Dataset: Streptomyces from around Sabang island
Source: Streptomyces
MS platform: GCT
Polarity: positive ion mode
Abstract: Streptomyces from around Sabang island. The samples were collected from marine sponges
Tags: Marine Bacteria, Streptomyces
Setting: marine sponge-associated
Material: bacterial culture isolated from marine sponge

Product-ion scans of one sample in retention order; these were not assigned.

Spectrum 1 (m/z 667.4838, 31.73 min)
S, over 30% | 283.266; 309.280; 310.285; 311.299; 313.308; 357.329; 653.524; 658.962
M, 5 to 30% | 133.081; 265.154; 284.264; 287.161; 295.682; 327.198; 341.337; 353.211; 357.145; 367.352; 397.240; 415.277; 417.370; 432.299; 437.326; 527.398; 546.850; 635.375; 659.472; 665.521

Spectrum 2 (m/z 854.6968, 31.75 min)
S, over 30% | 117.088; 255.225; 256.229; 257.239; 283.293; 341.345; 369.374; 696.591; 854.694
M, 5 to 30% | 267.270; 291.213; 295.142; 311.313; 314.392; 345.309; 349.248; 409.302; 417.268; 431.334; 542.144; 585.048; 609.378; 620.441; 634.406; 641.445; 690.995; 734.619; 743.384

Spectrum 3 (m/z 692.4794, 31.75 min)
S, over 30% | 692.476
M, 5 to 30% | 121.065; 291.224; 309.276; 335.253; 341.347; 355.209; 396.145; 424.130; 425.140; 679.484; 690.589
W, up to 5% | 109.059; 269.227; 283.279; 289.238; 311.305; 313.312; 336.256; 366.257; 369.380; 395.917; 482.348; 514.430; 552.488; 676.463; 677.628; 689.483

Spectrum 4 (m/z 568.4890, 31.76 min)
S, over 30% | 301.271; 371.228; 566.607
M, 5 to 30% | 101.059; 109.105; 117.087; 130.164; 132.044; 282.280; 283.257; 291.231; 296.337; 298.348; 302.271; 309.258; 310.283; 311.266; 347.258; 359.336; 388.236; 397.298; 540.458; 542.130; 551.466; 552.448; 553.464; 554.448; 566.410

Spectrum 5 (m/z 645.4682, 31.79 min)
S, over 30% | 283.177; 291.225; 311.256; 313.311; 314.308; 341.760; 353.210; 357.333; 369.368; 397.245; 459.284; 627.443; 628.458; 637.425; 643.497; 645.469
M, 5 to 30% | 265.171; 307.250; 327.202; 335.268; 404.101; 407.814; 416.316; 463.398; 608.393; 629.533; 631.433; 642.535

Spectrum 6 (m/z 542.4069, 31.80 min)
S, over 30% | 91.050; 292.059; 327.199; 407.323; 539.600; 540.537; 542.405
M, 5 to 30% | 111.083; 119.084; 121.095; 141.113; 163.075; 256.127; 269.249; 310.077; 313.261; 329.194; 357.179; 358.198; 408.351; 409.332; 460.095; 495.426; 510.403; 523.458; 525.384; 526.375; 527.397

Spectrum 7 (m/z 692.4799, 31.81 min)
S, over 30% | 424.139; 692.479
M, 5 to 30% | 91.049; 101.062; 109.105; 135.077; 283.271; 291.216; 293.240; 309.268; 311.301; 315.274; 325.319; 335.247; 341.341; 342.324; 355.228; 396.134; 400.387; 481.340; 482.358; 617.375; 677.592; 678.482; 679.508; 680.457; 689.497; 690.569

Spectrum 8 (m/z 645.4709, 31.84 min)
S, over 30% | 117.089; 133.085; 265.171; 269.271; 291.240; 309.201; 311.189; 313.306; 319.754; 327.199; 341.772; 353.221; 357.337; 358.333; 371.226; 372.236; 397.234; 441.267; 459.279; 463.388; 617.356; 627.455; 637.457; 645.462
M, 5 to 30% | 295.686; 331.267; 363.793; 388.289

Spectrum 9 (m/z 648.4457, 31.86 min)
S, over 30% | 648.443
M, 5 to 30% | 133.079; 254.143; 265.171; 283.285; 291.230; 296.193; 309.274; 311.178; 312.191; 313.309; 327.197; 333.185; 341.760; 353.214; 357.335; 377.204; 421.237; 437.316; 597.477; 631.551; 635.407; 639.926; 645.954; 646.528
W, up to 5% | 130.036; 613.331; 633.563

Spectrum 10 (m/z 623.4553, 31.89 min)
S, over 30% | 133.085; 267.175; 283.259; 291.223; 309.195; 313.307; 349.265; 353.224; 357.335; 377.214; 483.361; 485.297; 609.504; 621.432
M, 5 to 30% | 89.056; 95.084; 265.159; 276.158; 295.702; 320.270; 335.254; 341.770; 367.351; 381.373; 417.370; 463.365; 494.285; 608.405

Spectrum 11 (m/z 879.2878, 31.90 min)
S, over 30% | 471.102; 473.100
M, 5 to 30% | 472.108; 474.104; 475.098
W, up to 5% | 116.054

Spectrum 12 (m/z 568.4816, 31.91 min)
S, over 30% | 301.277; 551.453; 566.610
M, 5 to 30% | 296.343; 298.343; 302.277; 309.271; 311.289; 359.311; 371.231; 372.231; 377.313; 407.290; 417.350; 429.272; 552.450; 553.446; 565.468
W, up to 5% | 117.118; 121.089; 259.192; 305.246; 310.273; 317.273; 360.325; 371.391; 425.341; 500.421
